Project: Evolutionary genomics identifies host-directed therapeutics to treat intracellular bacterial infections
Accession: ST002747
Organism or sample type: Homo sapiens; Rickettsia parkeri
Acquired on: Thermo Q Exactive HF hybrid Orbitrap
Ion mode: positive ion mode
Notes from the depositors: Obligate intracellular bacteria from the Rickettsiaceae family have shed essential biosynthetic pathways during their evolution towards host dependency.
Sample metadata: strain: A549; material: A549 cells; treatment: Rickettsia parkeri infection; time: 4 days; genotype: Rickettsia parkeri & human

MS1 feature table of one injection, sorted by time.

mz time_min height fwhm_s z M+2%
453.749 9.67 3.7e5 3 2 -
779.900 9.67 3.5e5 2 2 -
196.961 9.67 2.9e5 3 - -
284.135 9.67 9.2e5 3 - -
320.109 9.67 6.8e5 2 - -
715.594 9.67 6.4e5 3 2 -
431.240 9.67 5.7e5 4 - -
543.048 9.67 5.7e5 4 - -
464.192 9.67 5.1e5 3 - -
777.434 9.67 4.6e5 3 - -
777.267 9.67 4.4e5 2 3 -
715.343 9.67 3.9e5 2 2 -
232.600 9.67 3.5e5 3 - -
214.105 9.67 2.6e5 5 - -
632.730 9.67 2.5e5 5 - -
749.281 9.67 2.4e5 4 - -
635.733 9.67 2.3e5 3 - -
846.099 9.68 4.4e5 3 - -
845.932 9.68 4.1e5 3 - -
666.802 9.68 3.4e5 3 - -
257.179 9.68 3.1e5 4 - -
635.533 9.68 3.0e5 3 - -
472.073 9.68 2.7e5 4 - -
484.755 9.69 1.2e6 3 2 -
222.656 9.69 4.6e5 3 - -
219.134 9.69 4.3e5 3 - -
632.931 9.69 3.1e5 3 - -
260.168 9.69 2.8e5 4 - -
216.626 9.69 2.3e5 5 - -
243.109 9.69 1.4e6 3 1 -
321.221 9.69 1.4e6 3 2 -
629.927 9.69 1.0e6 4 1 -
629.726 9.69 7.6e5 3 1 -
630.328 9.69 7.6e5 3 - -
277.152 9.69 4.1e5 3 - -
768.121 9.69 3.3e5 5 - -
612.015 9.69 2.5e5 3 3 -
345.106 9.70 2.2e6 3 1 -
524.940 9.70 4.5e5 3 - -
194.103 9.70 2.4e5 2 - -
